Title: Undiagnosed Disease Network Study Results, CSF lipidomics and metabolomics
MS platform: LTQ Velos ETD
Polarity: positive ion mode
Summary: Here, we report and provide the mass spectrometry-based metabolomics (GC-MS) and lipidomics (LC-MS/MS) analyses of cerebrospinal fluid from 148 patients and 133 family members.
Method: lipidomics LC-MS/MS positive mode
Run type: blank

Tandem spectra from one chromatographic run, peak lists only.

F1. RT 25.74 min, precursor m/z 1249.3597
1161.257 999
1228.943 615
1196.372 529
1025.103 448
1207.940 383
1234.919 321
1188.958 317
415.101 229
1160.210 227
1215.127 184
1019.084 174
846.688 172
341.037 169
281.210 112
1213.050 112
1226.741 102
715.072 100
1192.726 100
1230.961 99
325.112 95
503.274 94
1226.077 74
1209.799 68

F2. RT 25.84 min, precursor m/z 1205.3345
429.069 999
355.121 968
431.112 846
430.090 774
1188.417 722
281.090 685
505.119 581
504.231 559
356.092 514
341.106 448
357.089 397
282.055 396
503.213 394
432.118 356
506.144 281
342.975 266
342.094 258
283.043 194
1187.310 150
299.044 110
579.222 107
358.251 101
369.225 94
268.028 90
326.076 84
359.116 83
300.000 80
416.148 75
269.041 74
327.033 74
267.043 71
1171.577 71
360.021 65
344.163 61
578.206 57
653.566 56

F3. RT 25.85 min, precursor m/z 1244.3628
948.031 999
1224.756 731
1210.533 718
1237.642 684
1162.383 618
1132.561 591
1227.023 512
1173.359 438
1208.826 265
1186.628 210
1192.025 181

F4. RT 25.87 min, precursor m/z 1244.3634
1210.128 999
1226.959 979
1193.498 415
1190.915 375
1209.184 373
1228.154 299
1238.964 299
376.183 265
1226.144 247
1214.805 223
1094.822 205
1192.040 202
1095.732 190
1159.957 172
1207.213 167
1241.481 151
1184.671 117
1200.854 115
1214.003 105
1205.822 75
1075.737 67

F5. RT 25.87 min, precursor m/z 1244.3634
1226.140 999
1227.238 973
1211.477 338
936.948 330
1089.254 272
1213.739 242
1158.814 236
1203.302 215
1206.675 214
1041.740 195
1208.630 194
1050.329 185
1228.209 148
1164.997 138
1216.928 129
1093.722 119
1143.827 119
702.027 115
1196.329 102
1154.735 85
1190.722 63
1212.894 55
926.626 53
1064.630 49

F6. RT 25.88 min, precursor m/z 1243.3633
1225.101 999
1226.088 746
1093.675 132
1208.049 109
1158.726 102
741.256 97
994.880 95
1182.932 79
1117.649 73
945.254 70
1203.887 68
693.254 66
1078.887 65
1187.938 60
1110.851 60
907.337 54
1207.189 53
1211.005 48
1228.056 46
973.840 46
1161.542 45
1044.502 45

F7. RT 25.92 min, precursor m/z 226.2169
226.214 999
166.099 322
100.127 297
86.097 268
167.172 231
141.136 178
168.172 108
208.159 70
150.197 59
209.198 34
184.225 34
169.158 23
143.140 13

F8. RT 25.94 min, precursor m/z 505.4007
497.127 999
487.348 855
445.289 618
283.035 549
417.188 451
281.010 392
488.278 388
282.123 366
253.010 350
447.308 297
269.035 243
469.291 231
343.122 182
446.324 178
284.127 176
421.055 166
449.368 158
393.120 148
255.159 133
267.124 133
363.125 129
429.394 124
470.288 120
399.110 119
301.146 117
405.327 110
411.297 109
459.167 109
355.158 107
486.652 107
420.254 106
323.137 102
319.262 101
222.159 98
496.075 94
428.500 92

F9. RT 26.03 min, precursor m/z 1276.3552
355.053 999
429.079 951
503.102 600
281.037 340
341.017 232
1259.275 183
325.010 101
577.091 91
1258.239 67
298.995 67
415.098 60
267.055 59
359.077 57
369.227 52

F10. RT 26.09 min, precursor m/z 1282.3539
1282.336 999
431.062 65
357.104 59
356.182 57
355.116 47
433.134 43
432.048 39
505.106 34
506.048 33
358.144 33
430.093 31
429.082 29
280.974 23
283.049 22
1265.436 19
507.143 19
359.084 16
1264.643 16
504.330 14
341.027 14
508.165 14
503.173 13
343.100 12
282.040 12
345.071 12
285.047 11
1263.896 11
342.198 10
267.035 10
344.039 10
283.975 10
328.978 9
360.141 8
1248.162 8
1249.073 7
580.224 7

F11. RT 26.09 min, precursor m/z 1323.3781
1280.038 999
1137.300 921
1304.834 695
1284.711 502
1235.227 480
1270.891 464
1263.251 355
1281.716 329
1192.085 312
282.124 278
1161.028 264
1278.724 213
1305.967 211
1173.995 196
324.954 187
1301.216 174
1241.717 173
562.422 137
1267.489 114

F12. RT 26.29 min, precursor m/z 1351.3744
281.052 999
221.085 932
225.043 730
149.045 722
299.063 603
355.071 602
341.019 586
359.029 527
285.011 445
207.033 274
266.999 252
239.095 241
356.072 236
342.018 215
282.054 215
344.976 197
415.038 185
209.012 185
222.083 179
400.982 168
147.066 166
167.057 160
429.092 139
360.031 118
267.999 110
326.968 110
226.042 109
286.012 98
240.094 97
401.987 95
300.063 77
718.135 75
956.184 74
150.044 72
230.900 71
431.863 69

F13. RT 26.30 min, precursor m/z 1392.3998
1298.295 999
1374.164 680
1371.362 647
1350.557 551
1337.782 336
1376.311 273
1330.000 260
1358.113 250
355.091 186

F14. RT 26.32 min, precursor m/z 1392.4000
1375.320 999
1379.726 583
1361.507 514
1347.820 389
1327.119 214
1356.930 180
668.359 73

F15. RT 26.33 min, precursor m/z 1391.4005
1326.182 999
1355.989 830
1322.132 667
1345.065 496
1379.692 455
1384.638 455
1106.292 420
1340.132 243
1326.822 211
1314.421 204
1357.262 133

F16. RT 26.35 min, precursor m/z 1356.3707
431.110 999
357.050 863
429.072 819
355.039 682
432.117 668
430.050 631
505.090 541
356.117 470
1339.113 409
358.078 340
433.133 269
359.066 267
343.068 266
344.091 248
507.090 240
506.062 236
341.002 232
342.157 215
326.955 174
281.037 158
503.081 148
580.119 133
360.060 131
504.073 123
284.128 95
1323.386 93
582.148 88
324.981 88
325.998 88
434.136 83
283.102 77
328.081 74
282.153 72
361.011 72
417.036 66
1302.034 62

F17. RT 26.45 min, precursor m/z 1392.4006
1328.122 999
1351.732 919
1308.966 862
1358.894 750
1344.641 605
1299.398 573
1221.023 549
1382.636 529
1045.772 462
616.114 241
1330.900 219
1186.641 175

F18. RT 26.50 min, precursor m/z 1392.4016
1375.244 999
1374.182 884
1294.797 392
1363.491 371
1358.418 364
1375.955 360
1308.657 355
1327.770 326
1311.616 280
1383.608 279
1356.937 273
1335.791 228
1180.079 224
960.736 223
770.693 208
1344.278 196
1111.605 192
424.375 183
1380.024 158
1227.703 152
1350.764 151
1334.602 147
1315.472 136
1341.220 127
1333.193 121
1279.106 114
1226.042 113
1173.691 113
1349.048 108
966.854 103
1302.864 95
1037.167 91
472.459 88
1107.784 84
1250.869 74
1319.024 72

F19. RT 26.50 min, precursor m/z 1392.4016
1374.437 999
1375.319 596
1307.155 375
1327.391 221
1336.835 202
1252.733 195
1346.975 186
1369.825 173
1333.120 155
1326.073 151
1334.223 151
970.490 120
1059.896 120
1332.464 116
1356.303 85
1293.949 83
1297.401 79
964.754 79
1020.186 74
940.984 64
1330.388 57
1328.718 56
427.068 42

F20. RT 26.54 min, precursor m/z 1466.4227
1449.506 999
1420.952 483
1451.359 347
1230.831 228
1407.298 211
1040.882 206
1300.203 181
1237.091 177
1347.500 168
1417.470 138
1448.242 135
1167.116 132
1450.384 130
865.762 128
731.656 125
1408.457 114
1415.901 113
1397.392 95
1398.295 87
1428.218 87
576.252 81
1222.473 78
1401.120 64
1317.943 56
1431.047 55
1207.977 50
1289.611 42

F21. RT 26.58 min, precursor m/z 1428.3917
429.098 999
431.073 814
430.095 772
355.067 748
356.073 477
340.992 468
505.149 467
504.213 352
357.160 350
503.156 344
343.016 288
342.112 249
506.133 233
432.146 232
326.108 192
358.111 189
1410.202 180
1411.261 175
325.037 160
415.039 128
433.158 117
327.061 100
369.213 91
417.126 80
579.208 72
327.982 61
507.102 56
359.125 56
371.158 49
578.106 47
577.117 47
1394.561 41
370.143 40

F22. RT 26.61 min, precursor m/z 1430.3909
431.112 999
355.137 921
505.142 797
429.100 662
430.111 662
357.154 652
356.172 473
358.090 442
343.051 428
503.239 421
506.237 351
341.171 313
359.108 295
433.204 295
432.167 294
507.229 265
504.211 239
342.029 168
434.088 139
327.083 138
1397.206 133
328.047 130
1413.559 130
326.238 125
345.116 117
361.105 94
1412.843 94
1395.985 90
344.211 87
325.040 86
416.162 86
417.190 72
1345.737 66
309.103 59
653.357 55

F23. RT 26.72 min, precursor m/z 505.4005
496.848 999
487.345 531
283.013 433
281.011 383
417.088 328
445.218 327
447.152 269
253.125 252
446.207 220
497.481 219
282.108 213
301.197 175
488.341 165
428.235 125
299.172 112
300.132 108
463.323 106
341.971 96
266.946 88
387.218 82
269.183 79
405.201 69
448.085 68
469.262 67
415.151 64
421.374 64
461.346 64
345.363 61
342.989 53
221.133 51
431.314 50
357.077 49
270.995 48
297.202 48
223.185 48
419.142 46

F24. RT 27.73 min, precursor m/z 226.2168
226.220 999
166.122 337
100.137 319
167.197 231
123.122 54
209.186 49
208.262 44
72.077 40
165.216 21

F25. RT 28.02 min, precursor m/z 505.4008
496.974 999
487.371 766
447.134 468
488.360 414
445.278 330
253.095 215
448.263 182
469.261 146
444.453 128
461.361 126
281.188 112
291.211 108
283.152 104
459.376 96
355.213 90
285.264 87
497.818 84
429.219 80
463.311 79
247.104 79
477.519 79
407.314 78
299.200 78
449.167 77
446.156 74
269.060 68
384.183 66
209.099 65
427.920 63
339.322 63
297.211 58
121.143 58
419.766 55
219.831 55
385.300 53
460.300 53

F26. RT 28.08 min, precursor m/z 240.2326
181.192 999
180.186 509
141.127 302
164.212 257
223.181 196
222.265 166
155.140 80
183.192 72
168.196 55

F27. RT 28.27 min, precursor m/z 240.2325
181.152 999
100.132 988
180.116 578
141.117 297
223.264 248
164.168 234
154.092 177
222.243 157
123.146 93
168.127 51
169.182 48

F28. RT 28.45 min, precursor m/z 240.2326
181.181 999
180.133 582
222.181 230
141.102 207
154.186 182
182.228 148
198.172 119
169.198 79
140.155 67
166.073 53
152.083 52
156.146 44
179.053 43
194.061 42

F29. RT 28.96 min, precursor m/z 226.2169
226.221 999
166.163 322
167.169 304
100.132 256
86.108 239
141.128 199
150.164 74
208.172 61
209.220 48

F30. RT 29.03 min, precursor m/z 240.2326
181.169 999
180.143 421
141.136 201
223.178 177
222.182 108
122.957 94
194.247 62
198.236 56

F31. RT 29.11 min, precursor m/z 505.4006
497.048 999
487.300 701
447.372 611
446.724 276
488.282 211
445.268 181
375.135 141
448.102 136
421.028 130
428.331 110
460.942 109
429.251 96
473.335 92
175.219 89
419.361 87
365.146 81
389.657 79
253.032 76
470.379 74
359.203 73
423.271 73
387.293 67
415.216 65
420.147 64
407.050 64
379.095 62
221.027 62
356.207 60
386.473 55
388.214 54
281.965 51
228.000 51
411.478 50
279.181 49
377.985 48
354.965 47

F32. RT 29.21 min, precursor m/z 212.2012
86.103 999
141.167 492
100.107 457
152.106 315
153.115 230
194.162 164
195.089 129
170.194 73
108.139 72
126.148 66
114.110 44

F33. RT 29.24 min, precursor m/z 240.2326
181.184 999
100.129 718
180.143 412
141.132 287
223.177 213
222.144 162
182.163 143
154.177 101
183.133 67
194.207 59
136.169 42

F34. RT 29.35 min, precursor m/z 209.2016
182.199 999
152.164 777
191.125 666
139.098 506
149.016 463
192.239 419
167.091 318
153.192 248
166.159 100
206.230 94
138.169 64
110.151 56

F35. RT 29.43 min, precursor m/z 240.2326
181.205 999
100.121 919
180.141 584
141.155 234
222.254 174
155.186 108
123.129 89
136.083 66
142.184 60
198.193 59

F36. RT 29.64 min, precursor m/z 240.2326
181.122 999
100.094 942
180.051 753
164.127 241
223.233 157
222.233 124
123.086 96
169.214 56
194.196 51
179.104 48

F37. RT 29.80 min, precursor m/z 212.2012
86.114 999
100.140 530
141.138 480
72.099 451
152.155 326
194.097 172
195.168 149
123.147 144
127.103 90
126.140 82
170.179 82
169.157 51
58.078 47
166.172 45
108.123 40

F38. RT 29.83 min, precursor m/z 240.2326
181.161 999
180.162 679
141.103 287
223.216 229
222.235 140
194.170 94
198.237 76
140.131 55
197.196 52
168.188 48

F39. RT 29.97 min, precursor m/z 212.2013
86.118 999
100.122 513
72.051 498
141.102 419
152.196 378
153.141 260
123.064 168
154.176 113
194.249 97
170.190 81
126.080 76
195.221 63
108.144 60

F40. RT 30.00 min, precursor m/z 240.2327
181.225 999
100.130 875
180.127 658
141.129 238
164.201 232
223.167 207
222.174 188
123.139 130
168.031 74
198.237 59
140.180 58
169.155 47
142.184 47
179.096 42
